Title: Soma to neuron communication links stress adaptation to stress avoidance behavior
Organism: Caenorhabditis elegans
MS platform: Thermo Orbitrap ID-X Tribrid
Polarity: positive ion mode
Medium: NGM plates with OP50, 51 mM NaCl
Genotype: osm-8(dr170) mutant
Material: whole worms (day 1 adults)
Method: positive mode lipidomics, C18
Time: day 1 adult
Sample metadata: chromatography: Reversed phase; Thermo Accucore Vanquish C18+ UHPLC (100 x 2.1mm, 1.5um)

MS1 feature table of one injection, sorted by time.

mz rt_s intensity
424.2539 773 1.6e5
366.2484 773 1.4e5
426.2696 773 1.3e5
410.2746 773 1.2e5
502.3007 773 9.3e4
832.5824 773 9.2e4
765.5989 773 9.2e4
651.5532 775 3.0e5
646.5978 775 2.2e5
497.5290 775 2.2e5
1034.7970 775 2.2e5
332.2431 775 1.5e5
474.3059 775 1.5e5
629.5712 775 1.1e5
283.1148 775 1.0e5
420.2227 775 9.1e4
754.5380 777 7.1e5
792.5897 777 3.2e5
434.2746 777 3.0e5
504.3163 777 1.7e5
368.2277 777 1.6e5
329.1569 777 1.4e5
770.6050 777 1.4e5
504.3529 777 1.2e5
444.2589 777 1.0e5
464.3215 777 9.6e4
393.2680 777 9.2e4
517.9023 777 8.9e4
351.2213 777 8.8e4
506.3321 778 2.0e5
330.2274 778 1.9e5
738.5428 778 1.4e5
327.1412 778 1.2e5
386.2899 778 1.2e5
782.6043 778 1.1e5
449.2942 778 1.1e5
367.1726 778 9.8e4
762.5430 778 9.0e4
761.6156 780 6.8e5
803.5911 780 1.3e5
341.1569 780 1.3e5
420.2953 780 1.1e5
734.5689 781 3.7e5
726.5041 781 3.0e5
386.2536 781 2.0e5
578.3531 781 1.0e5
798.5503 783 1.2e5
1434.0526 784 1.7e5
1464.0977 784 1.0e5
538.5193 784 9.5e4
682.5403 786 2.1e5
782.5664 787 7.0e5
818.6376 787 6.9e5
752.5194 787 4.4e5
1490.1153 787 3.6e5
1460.0674 787 2.4e5
822.6004 789 4.0e5
786.5620 789 3.5e5
777.5642 789 1.9e5
820.6054 789 9.2e4
605.5500 790 2.3e5
797.5905 790 1.9e5
799.5463 790 1.4e5
903.7151 790 1.1e5
786.6369 792 4.5e5
873.7056 792 2.0e5
824.5574 792 1.4e5
890.5845 792 1.3e5
822.6217 792 9.6e4
809.0840 793 1.4e5
786.6621 793 1.1e5
764.5202 798 1.2e5
692.5221 799 3.8e5
490.3009 799 1.5e5
348.2379 801 2.9e5
776.5796 801 1.2e5
548.3426 801 9.3e4
726.5429 802 2.9e5
443.2251 802 9.4e4
793.6424 804 6.9e5
522.3271 804 2.0e5
318.2274 804 1.9e5
416.3005 804 1.7e5
308.2066 804 1.3e5
365.2365 804 1.1e5
350.2536 804 9.8e4
409.2630 804 9.4e4
404.2641 806 4.6e5
388.2693 806 3.3e5
464.2852 806 3.3e5
432.2954 806 3.0e5
358.2223 806 1.8e5
424.2540 806 1.6e5
562.3580 806 1.1e5
374.2900 806 1.1e5
358.2951 806 9.6e4
780.5534 807 8.5e5
788.5797 807 3.1e5
836.6157 807 2.7e5
764.5583 807 2.4e5
748.5855 807 1.5e5
833.6378 807 1.3e5
810.5620 807 1.1e5
538.3222 807 1.1e5
377.2282 807 9.8e4
464.3732 807 8.7e4
794.6057 809 8.8e5
805.6061 809 2.1e5
399.1990 809 1.0e5
532.3114 809 8.8e4
368.2278 810 1.7e5
1034.7975 810 1.6e5
421.2624 810 1.1e5
458.3111 810 1.1e5
370.2587 810 1.0e5
578.3531 810 1.0e5
472.3266 810 9.8e4
271.1149 810 8.7e4
446.3110 812 2.1e5
311.1462 812 1.3e5
426.2696 812 1.1e5
676.5272 812 1.1e5
700.5274 812 9.8e4
352.2329 813 3.8e5
478.3889 813 3.3e5
758.5596 813 1.3e5
784.5855 813 1.3e5
738.5428 813 1.1e5
441.2093 813 1.0e5
381.1882 813 9.9e4
356.2431 813 9.6e4
420.2590 815 4.8e5
418.2798 815 2.5e5
414.2695 815 1.4e5
790.5352 815 1.3e5
536.3427 815 1.2e5
347.2258 815 1.1e5
425.2144 815 9.8e4
671.5144 815 9.2e4
350.2172 816 4.7e5
821.6020 816 2.5e5
504.3164 816 1.6e5
700.5662 816 1.3e5
518.2956 816 9.4e4
848.6161 818 5.3e5
772.5847 818 4.1e5
422.2747 818 2.6e5
502.3373 818 1.3e5
783.5705 818 9.0e4
448.3266 818 8.8e4
778.5953 819 6.2e5
408.2590 819 5.2e5
448.2903 819 4.6e5
834.5979 819 2.8e5
658.5401 819 1.6e5
430.3161 819 1.4e5
479.3924 819 1.4e5
492.4045 819 9.8e4
800.5783 819 9.7e4
374.2536 821 2.8e5
450.3060 821 2.2e5
808.6190 821 1.1e5
377.2362 821 1.1e5
644.5247 822 4.8e5
413.2660 822 4.3e5
649.4800 822 1.8e5
550.6282 822 1.6e5
482.2958 822 1.4e5
421.2545 822 1.1e5
764.5581 822 9.8e4
672.5560 824 1.6e5
385.1832 824 1.4e5
846.5974 825 7.0e5
728.5585 825 4.6e5
941.6798 827 3.8e5
772.5247 827 3.6e5
692.5221 827 3.0e5
882.6690 827 2.9e5
460.3267 827 1.2e5
488.3944 827 8.9e4
770.6052 828 2.1e5
1468.0726 828 1.4e5
778.5350 828 1.3e5
865.6506 828 1.1e5
664.5274 828 8.8e4
580.3690 828 8.7e4
274.2739 830 1.3e5
346.2587 830 9.6e4
417.2594 830 9.3e4
384.2380 830 9.0e4
465.2892 830 9.0e4
316.2481 830 8.8e4
1475.0880 830 8.8e4
740.5198 831 3.1e5
508.3115 831 9.8e4
524.3065 831 8.8e4
780.5534 833 8.0e5
1436.0692 833 1.7e5
449.3375 833 1.1e5
477.2799 833 8.9e4
1462.0840 834 5.9e5
766.5352 834 5.9e5
1488.0997 834 5.2e5
763.5951 834 1.4e5
491.2955 834 1.1e5
832.6534 836 3.6e5
348.2016 836 2.4e5
480.2801 836 1.6e5
1492.1315 836 1.3e5
1484.0647 836 1.2e5
313.2009 836 8.8e4
796.5822 837 4.8e5
702.5421 837 2.0e5
490.3373 837 1.7e5
776.5810 837 9.9e4
745.6214 839 5.2e5
520.3114 839 1.4e5
336.2379 839 1.3e5
774.4825 840 1.4e5
466.2644 840 1.4e5
729.4244 842 3.6e5
483.4770 843 1.7e5
798.0931 845 1.5e5
726.5423 850 7.3e5
339.2892 851 5.3e5
758.5690 851 4.7e5
1070.7573 851 2.8e5
607.3923 853 7.5e5
680.4304 853 7.4e5
694.4943 853 3.4e5
772.5828 853 2.6e5
787.5371 853 2.5e5
551.3262 853 2.4e5
778.5903 854 7.7e5
1463.0625 854 5.9e5
608.3941 854 5.6e5
701.4089 854 4.3e5
793.5642 854 4.1e5
607.3796 854 4.1e5
1438.0776 854 3.3e5
608.3787 854 3.2e5
680.5294 856 7.8e5
1404.0233 856 4.5e5
748.5849 857 5.4e5
802.5950 857 4.5e5
758.6097 857 4.3e5
819.6213 860 2.0e5
448.2539 860 1.7e5
316.1754 860 1.7e5
504.2802 860 1.0e5
524.3066 860 9.7e4
769.6077 862 8.0e5
469.4977 862 3.3e5
684.6132 862 3.2e5
822.5980 862 3.1e5
776.5792 862 3.0e5
746.5320 862 2.2e5
782.6013 862 1.6e5
728.6759 863 6.3e5
406.2434 863 5.6e5
376.2329 863 4.6e5
836.6161 863 4.0e5
632.5246 863 3.2e5
302.1961 863 2.9e5
480.2801 863 1.6e5
385.1833 863 1.5e5
314.1962 863 1.1e5
276.1805 863 9.5e4
518.2957 863 9.4e4
838.6318 865 4.2e5
446.2747 865 2.2e5
390.2122 865 1.4e5
479.3924 865 1.4e5
255.1228 865 1.3e5
297.2423 865 1.2e5
620.5245 865 1.1e5
804.5511 865 1.0e5
397.1832 865 1.0e5
663.4955 866 5.6e5
686.5717 866 5.3e5
348.2016 866 2.4e5
796.6206 866 1.8e5
347.2257 866 1.1e5
548.3428 866 1.1e5
383.1676 866 1.0e5
339.1414 866 1.0e5
508.3115 866 1.0e5
327.1412 866 9.4e4
369.2265 866 9.2e4
345.1907 866 9.1e4
359.2065 866 9.1e4
414.2847 866 9.1e4
726.5431 868 8.5e5
304.1754 868 2.3e5
506.3322 868 2.0e5
330.2275 868 2.0e5
274.1648 868 1.9e5
376.1966 868 1.4e5
379.2158 868 1.3e5
659.4925 868 1.2e5
336.2380 868 1.2e5
295.1151 868 9.5e4
508.3480 868 8.7e4
714.5431 869 7.3e5
390.2486 869 5.0e5
350.2173 869 4.4e5
438.2696 869 1.9e5
416.2642 869 1.7e5
358.2224 869 1.6e5
490.3009 869 1.5e5
377.2283 869 1.0e5
408.2591 871 4.8e5
766.5353 871 4.1e5
380.2278 871 3.3e5
404.2278 871 2.1e5
430.2797 871 1.8e5
756.5540 871 1.6e5
322.1860 871 1.5e5
850.6317 871 1.4e5
1488.0991 871 1.4e5
740.5581 871 1.2e5
460.2693 871 1.1e5
358.2951 871 1.0e5
278.1597 871 9.8e4
532.3479 871 8.8e4
437.3454 872 4.2e5
728.5591 872 3.6e5
777.6114 872 3.5e5
352.2329 872 3.2e5
464.2852 872 3.2e5
306.1911 872 3.1e5
760.5849 872 3.1e5
418.2434 872 2.7e5
344.2067 872 2.1e5
432.2590 872 2.1e5
267.1591 872 2.1e5
368.2278 872 1.6e5
304.2118 872 1.4e5
805.6421 872 1.2e5
578.3532 872 1.0e5
433.2990 872 9.3e4
332.2067 874 3.3e5
360.2380 874 2.9e5
422.2747 874 2.9e5
402.2485 874 2.5e5
790.6397 874 2.5e5
478.3009 874 2.3e5
466.3009 874 1.9e5
460.2904 874 1.9e5
1476.1002 874 1.6e5
330.1911 874 1.6e5
285.1697 874 1.6e5
272.1492 874 1.2e5
784.6212 875 5.4e5
538.3126 875 3.0e5
320.2067 875 2.6e5
1464.1006 875 1.9e5
360.2017 875 1.9e5
332.1704 875 1.0e5
805.6064 877 6.3e5
833.6375 877 6.2e5
788.5800 877 6.0e5
364.2329 877 5.5e5
754.5354 877 4.5e5
763.5843 877 4.2e5
339.2893 877 3.5e5
826.6320 877 3.0e5
810.5618 877 2.7e5
829.6400 877 2.4e5
378.2485 877 1.9e5
520.3018 877 1.6e5
875.6848 877 1.5e5
534.3270 877 1.4e5
591.5708 877 1.3e5
923.6695 877 1.1e5
474.2694 877 1.1e5
780.6114 877 1.0e5
846.6336 877 1.0e5
421.2624 877 1.0e5
346.2587 877 9.4e4
329.1959 877 9.4e4
512.3063 877 9.3e4
351.2213 877 8.7e4
762.6007 879 7.5e5
772.6213 879 6.9e5
316.2117 879 2.5e5
746.6057 879 1.4e5
433.2543 879 1.0e5
381.1883 879 9.9e4
730.5376 880 9.7e4
299.1853 880 9.3e4
260.1492 882 9.2e4
800.6546 883 7.0e5
733.5848 883 1.3e5
917.5561 883 8.8e4
811.6062 885 3.9e5
887.7216 885 3.5e5
1211.9133 885 2.5e5
838.5716 885 2.2e5
832.6539 885 2.2e5
